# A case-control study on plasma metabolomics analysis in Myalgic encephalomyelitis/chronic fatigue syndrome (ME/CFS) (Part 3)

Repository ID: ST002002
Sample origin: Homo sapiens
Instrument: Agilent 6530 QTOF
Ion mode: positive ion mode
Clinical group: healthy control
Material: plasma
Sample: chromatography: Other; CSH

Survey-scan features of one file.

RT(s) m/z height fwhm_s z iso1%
23 122.071 1.5e4 3 - -
25 198.097 6.4e4 2 - -
26 203.052 3.5e4 2 - -
26 137.046 2.1e4 2 - -
26 132.135 1.8e4 3 - -
27 162.113 3.6e4 2 - -
27 301.142 1.8e4 3 - -
27 173.078 7.9e4 2 - -
27 217.104 7.2e4 2 - -
27 261.131 1.5e4 2 - -
28 195.122 1.0e5 3 1 11
28 151.096 5.6e4 3 - -
28 239.149 3.0e4 3 1 20
28 168.122 2.2e4 3 - -
28 212.149 1.6e4 2 - -
28 256.175 1.6e4 3 - -
28 300.197 1.4e4 2 - -
28 344.227 1.2e4 4 - -
29 264.195 2.1e5 2 1 20
29 144.174 1.2e5 2 - -
29 203.138 4.4e4 2 - -
30 131.162 3.5e4 3 - -
30 193.142 2.2e4 2 - -
30 217.154 1.5e5 2 - -
30 133.076 2.6e4 2 - -
31 278.210 4.8e4 2 - -
31 200.073 1.6e4 7 - -
32 231.169 3.2e4 2 - -
33 207.159 3.2e5 2 1 14
33 244.190 8.4e4 2 - -
33 224.185 7.1e4 2 - -
33 131.106 4.6e4 2 - -
33 229.141 4.1e4 2 - -
33 288.227 3.4e4 2 1 19
33 209.198 2.0e4 2 - -
34 245.186 2.7e4 3 - -
35 217.087 2.7e4 2 - -
35 278.190 1.5e4 2 - -
35 188.055 1.6e4 157 - -
36 375.136 2.8e4 2 - -
36 348.126 2.3e4 2 1 22
36 297.196 1.9e4 2 - -
36 228.195 3.7e4 3 1 16
37 316.249 1.9e4 3 - -
40 122.066 1.3e4 14 - -
42 225.203 3.5e4 2 - -
42 286.143 2.0e4 3 - -
43 272.258 2.4e4 2 - -
47 341.279 3.3e5 2 1 24
47 428.383 6.2e4 2 1 31
47 385.316 3.0e4 2 1 30
47 442.399 2.4e4 2 - -
49 122.064 1.3e4 5 - -
51 122.067 1.4e4 9 - -
51 214.252 1.9e4 3 1 15
54 331.217 2.6e4 2 1 24
58 542.323 1.6e4 3 1 32
60 468.308 3.3e4 3 1 28
61 448.326 9.1e4 3 1 28
64 267.185 7.4e5 2 1 30
64 269.198 3.9e4 4 1 18
65 122.063 1.3e4 7 - -
66 422.372 2.4e4 3 1 30
66 494.323 2.0e4 5 1 34
68 286.273 4.0e5 3 1 21
68 268.262 6.3e4 3 1 20
69 520.339 5.4e4 3 1 28
70 568.339 2.8e4 3 1 34
71 122.061 1.4e4 14 - -
73 544.339 2.5e5 3 1 31
73 482.323 3.5e4 3 1 27
75 520.339 6.6e5 3 1 27
78 247.226 1.6e4 2 - -
81 466.292 5.1e4 3 1 26
82 496.339 3.4e5 3 1 28
86 546.354 3.7e4 4 1 31
86 122.063 1.3e4 10 - -
90 496.338 3.9e6 3 1 29
90 991.670 3.4e5 2 1 54
90 518.320 1.0e5 3 1 27
90 1013.650 2.7e4 2 1 58
90 1116.534 1.3e4 3 1 57
90 522.879 1.4e4 5 1 25
90 1080.557 1.3e4 3 1 69
91 522.354 5.0e4 3 1 32
91 554.392 1.4e4 4 - -
95 122.063 1.2e4 18 - -
99 522.354 2.8e5 3 1 33
101 400.341 1.6e4 3 1 31
102 480.343 2.1e4 3 1 25
108 174.127 3.5e4 3 1 14
111 510.355 4.4e5 4 1 30
111 426.357 1.6e4 3 1 32
115 122.066 1.2e4 5 - -
122 122.062 1.4e4 11 - -
125 524.370 6.5e4 4 1 32
135 524.369 1.5e6 4 1 29
135 546.351 2.8e4 3 1 33
136 582.423 1.2e4 3 - -
136 122.058 1.4e4 5 - -
141 410.262 1.5e4 3 1 27
149 286.228 1.6e4 3 1 31
151 369.383 2.9e4 4 1 31
153 122.064 1.3e4 16 - -
161 331.283 1.2e4 4 1 26
162 714.467 1.6e4 3 1 43
164 122.062 1.3e4 3 - -
169 298.272 1.4e4 3 - -
170 374.325 2.9e4 3 1 27
170 357.298 2.3e4 3 1 25
173 473.430 5.7e4 3 1 32
173 226.184 4.5e4 2 - -
173 430.363 4.1e4 3 1 31
173 228.197 2.7e4 3 1 20
173 487.445 1.8e4 3 1 34
176 327.288 1.6e4 3 - -
177 345.299 4.1e4 3 - -
177 425.197 2.0e4 45 - -
178 518.368 1.8e4 3 1 28
178 439.212 1.6e4 11 - -
180 473.430 5.7e4 3 1 35
180 430.364 4.3e4 3 1 32
180 228.196 3.7e4 3 - -
180 487.445 2.2e4 2 1 32
180 244.190 2.1e4 3 - -
182 345.299 3.9e5 3 1 24
182 367.280 3.4e5 2 1 23
182 362.325 2.4e5 3 1 25
182 711.573 6.0e4 2 1 47
182 522.879 3.7e4 4 1 28
182 741.614 1.7e4 2 1 41
182 713.595 1.4e4 2 - -
182 389.336 1.4e4 2 - -
182 369.348 1.3e4 3 - -
182 380.278 1.2e4 3 - -
182 327.288 6.1e4 2 1 25
182 366.263 3.1e4 12 - -
182 532.901 1.4e4 4 1 41
183 714.602 2.1e4 4 1 70
183 446.418 1.8e4 6 1 31
183 432.402 1.7e4 4 - -
186 239.224 3.4e4 5 1 22
186 425.197 1.9e4 5 - -
186 439.212 1.4e4 4 - -
187 225.208 1.0e5 6 1 14
187 211.193 9.8e4 6 1 15
187 500.429 5.1e4 2 - -
188 301.141 1.6e4 25 - -
189 381.299 4.5e5 2 1 26
189 399.309 1.3e5 3 1 28
189 284.294 3.0e4 2 1 20
189 280.162 1.4e4 6 1 15
189 811.570 1.2e4 4 1 65
189 421.291 8.0e5 3 1 25
189 443.347 1.7e5 3 1 29
189 413.265 2.5e4 4 1 30
189 437.266 2.3e4 4 1 43
189 236.166 1.7e4 4 1 17
189 479.250 1.5e4 3 1 24
190 416.335 1.2e6 3 1 26
190 339.288 6.8e4 3 1 26
191 546.917 2.0e4 81 - -
191 472.398 1.8e4 4 1 36
192 500.429 5.9e4 3 1 29
192 486.413 4.4e4 3 1 35
192 458.385 1.7e4 3 1 30
193 310.309 2.0e4 3 1 29
194 565.944 2.1e4 116 - -
194 300.288 1.8e4 3 - -
195 576.417 1.8e4 2 - -
195 547.925 1.3e4 97 - -
196 359.315 1.3e4 10 1 30
198 628.195 1.2e4 2 - -
199 564.944 5.5e4 122 - -
199 561.948 2.4e4 112 - -
200 550.928 1.4e4 102 - -
201 122.061 1.4e4 35 - -
205 568.426 4.8e4 3 1 42
206 450.356 1.9e4 4 1 31
206 637.466 1.3e4 2 2 70
206 567.418 1.2e4 3 - -
206 391.284 6.6e5 3 1 26
206 478.389 5.0e5 3 1 37
206 492.404 1.7e5 3 1 36
206 803.542 1.2e5 2 1 58
206 413.265 9.2e4 3 1 27
206 435.321 7.3e4 4 1 34
206 149.023 4.3e4 3 1 11
206 464.373 3.5e4 4 1 40
207 615.454 1.4e4 3 2 59
208 571.429 1.5e4 3 2 54
209 549.927 3.5e4 113 - -
209 122.062 1.3e4 14 - -
209 549.413 1.2e4 3 - -
210 338.340 3.1e4 3 1 27
210 425.444 1.2e4 3 1 28
215 439.212 1.7e4 13 - -
215 425.196 2.1e4 25 - -
217 568.427 1.5e4 3 1 44
219 368.424 3.1e4 7 1 32
220 312.326 1.2e4 3 1 26
221 439.460 2.4e4 5 - -
221 360.322 7.8e4 2 1 25
221 382.378 7.8e4 3 1 30
221 413.265 1.8e4 4 - -
221 702.213 1.7e4 3 - -
222 338.341 3.2e5 3 1 26
222 675.675 3.0e5 3 1 53
222 860.213 1.8e4 3 1 55
222 425.446 1.9e4 5 1 31
230 419.315 1.6e4 17 - -
231 506.419 1.5e4 16 1 35
241 122.059 1.4e4 20 - -
242 366.369 1.3e4 3 1 26
247 239.224 4.8e4 62 - -
248 776.231 1.2e4 3 1 64
250 675.542 1.5e5 4 1 40
255 439.377 8.3e4 4 1 33
255 516.461 2.6e4 5 1 34
255 935.750 1.4e5 3 1 66
255 479.374 6.6e4 4 1 33
255 257.210 5.2e4 4 1 20
255 501.425 4.9e4 5 1 42
255 457.388 3.4e4 4 1 35
256 474.414 2.0e5 4 1 32
256 701.558 1.8e5 5 1 43
256 558.508 8.8e4 5 1 40
256 544.493 6.1e4 5 1 41
256 530.476 2.7e4 6 1 35
260 241.221 1.8e4 61 - -
261 122.061 1.2e4 13 - -
263 754.537 2.2e4 5 1 50
265 225.208 1.4e5 63 - -
265 439.212 2.1e4 27 - -
266 425.196 3.1e4 27 - -
267 689.558 7.7e4 4 1 44
268 830.568 1.5e4 5 1 57
268 730.537 5.5e4 5 1 47
275 780.553 3.7e5 4 1 50
275 806.569 1.3e5 5 1 53
277 253.239 1.2e4 63 - -
277 187.060 1.2e4 112 - -
278 756.553 7.3e4 16 - -
280 782.568 2.4e5 6 1 51
280 768.553 3.4e4 5 1 46
281 226.211 2.2e4 63 - -
283 757.555 3.7e4 17 - -
283 512.502 2.7e4 14 - -
285 1406.137 5.5e4 4 1 89
286 746.558 1.6e4 6 1 25
286 1447.115 1.3e4 4 1 88
287 725.555 8.2e4 6 1 46
287 744.552 1.1e5 6 1 46
287 1509.132 8.1e4 3 1 102
287 376.395 2.2e4 2 1 29
287 1550.111 1.2e4 4 1 104
288 703.573 2.7e6 7 1 46
288 862.624 5.2e4 2 1 45
288 522.879 3.9e4 10 1 28
288 577.517 1.9e4 3 1 45
288 1612.127 1.2e5 4 1 101
289 828.550 7.1e4 4 1 51
289 1588.129 1.5e4 4 1 98
290 806.567 3.3e6 4 1 55
290 764.558 4.8e4 5 1 53
290 886.509 1.4e4 3 - -
290 627.533 2.1e5 5 1 46
290 887.562 9.2e4 5 1 53
290 904.589 3.9e4 5 1 50
291 805.618 1.5e4 3 - -
291 706.541 2.1e5 4 1 45
291 909.545 3.0e4 4 1 60
291 771.572 1.8e4 10 1 44
292 729.589 9.9e5 4 1 46
292 369.351 2.9e5 5 1 35
292 832.584 1.5e5 4 1 50
292 776.579 3.8e4 4 1 49
292 790.572 1.7e4 7 1 54
292 751.571 1.6e4 4 1 58
292 156.113 1.2e4 22 - -
292 794.569 4.4e4 4 1 51
293 792.587 2.2e4 12 1 69
293 122.058 1.2e4 5 - -
293 770.568 3.8e4 9 - -
293 766.572 3.3e4 6 1 61
293 425.197 2.1e4 8 - -
293 439.213 1.6e4 8 1 17
293 1210.809 1.2e4 3 1 68
294 211.193 1.5e5 9 1 13
294 603.534 1.2e5 3 1 44
294 227.206 4.5e4 5 1 18
294 863.563 2.9e4 3 1 51
294 734.559 2.0e4 8 1 20
295 550.415 1.3e4 4 1 58
296 732.555 1.6e5 7 1 47
296 840.621 1.6e4 6 1 75
297 1514.114 2.9e4 4 1 91
297 1515.112 2.7e4 3 - -
297 764.526 2.0e4 3 1 44
297 862.509 1.9e4 5 1 63
297 1589.124 1.4e4 8 - -
298 1564.128 4.9e5 4 1 99
298 1628.098 3.5e4 4 1 103
298 1586.109 3.2e4 4 1 109
299 782.567 4.9e6 5 1 54
299 804.550 1.8e5 5 1 53
299 1690.997 1.2e4 5 1 70
299 705.589 9.4e4 5 1 44
300 1590.142 1.1e5 3 1 99
300 1616.150 1.2e4 5 1 104
301 830.567 2.3e4 6 1 62
301 808.585 6.8e5 6 1 52
301 1540.127 2.1e5 4 1 98
301 1604.102 1.7e4 3 1 92
301 1562.110 1.7e4 3 1 88
303 536.164 5.0e4 4 1 56
303 790.573 3.3e4 5 1 53
304 758.568 8.3e6 5 1 55
304 1516.128 9.7e5 4 1 93
304 780.551 2.8e5 5 1 49
304 1538.608 1.3e4 4 1 101
304 720.563 1.2e4 6 - -
304 1538.110 7.9e4 4 1 101
304 1580.101 4.2e4 6 1 95
304 1159.327 1.8e4 5 2 114
305 1475.147 2.0e4 5 1 94
305 781.052 1.5e4 6 - -
305 717.589 2.1e5 5 1 48
306 820.583 1.8e4 10 1 62
307 1542.140 1.1e5 4 1 99
307 838.510 1.5e4 8 1 50
307 816.612 1.7e4 7 1 53
308 834.599 2.4e4 11 1 60
309 720.555 1.3e4 4 1 52
312 1592.158 4.9e4 4 1 98
312 818.603 3.4e4 6 1 49
313 788.581 1.5e4 6 - -
313 784.583 2.0e6 6 1 51
313 766.574 2.9e5 5 1 52
313 1568.158 1.3e5 5 1 98
313 806.566 7.1e4 6 1 50
313 1550.147 4.5e4 4 1 93
313 431.385 3.9e4 5 1 30
313 748.537 2.9e4 5 1 48
313 769.585 1.3e4 5 - -
314 746.568 5.3e4 6 1 44
314 747.573 2.5e4 7 - -
314 864.525 1.5e4 8 - -
315 430.379 4.8e4 5 - -
315 429.371 1.5e4 6 - -
316 796.584 8.1e4 10 1 53
316 842.638 1.3e4 10 1 66
317 792.589 5.9e4 7 1 55
317 212.195 1.9e4 26 - -
318 640.586 2.1e4 6 1 47
320 213.190 4.8e4 25 1 13
320 227.205 4.5e4 20 1 16
320 239.224 4.3e4 19 1 18
320 425.197 1.9e4 11 1 18
320 226.211 1.8e4 19 - -
321 768.589 2.4e5 6 1 48
321 742.573 1.2e5 6 1 47
321 439.212 1.5e4 10 - -
322 225.208 1.2e5 25 - -
322 186.057 6.9e4 293 - -
324 794.605 2.4e5 6 1 51
324 772.584 1.4e5 11 1 49
325 1628.195 1.4e4 3 1 108
325 724.526 5.5e4 5 1 42
325 540.533 3.3e4 8 1 44
325 754.600 1.3e4 6 - -
326 834.601 5.5e5 5 1 56
326 731.606 4.8e5 6 1 46
326 810.600 1.9e5 7 1 52
326 753.586 2.3e4 6 - -
326 1668.191 1.5e4 4 1 111
326 856.581 1.9e4 5 1 61
327 122.055 1.3e4 75 - -
327 744.590 8.4e4 6 1 48
328 1194.815 4.2e4 4 1 80
328 1264.891 2.2e4 4 1 87
328 1585.138 1.3e4 4 1 88
328 579.534 4.6e5 5 1 42
328 734.570 3.2e5 5 1 44
328 751.548 4.0e4 5 1 39
328 478.388 4.0e4 27 1 37
328 838.648 3.7e4 5 1 50
328 750.544 3.6e4 6 - -
328 1502.088 2.7e4 4 1 80
328 820.621 2.7e4 7 1 59
328 774.541 2.0e4 4 1 28
328 492.422 1.5e4 3 - -
328 852.667 1.3e4 5 1 54
329 780.624 3.7e4 6 1 50
329 770.601 4.7e4 6 1 50
330 757.620 1.1e5 6 1 57
330 1511.121 2.2e4 3 1 86
330 1533.120 1.3e4 4 1 75
331 1494.141 2.7e4 3 1 90
332 759.616 2.1e4 5 - -
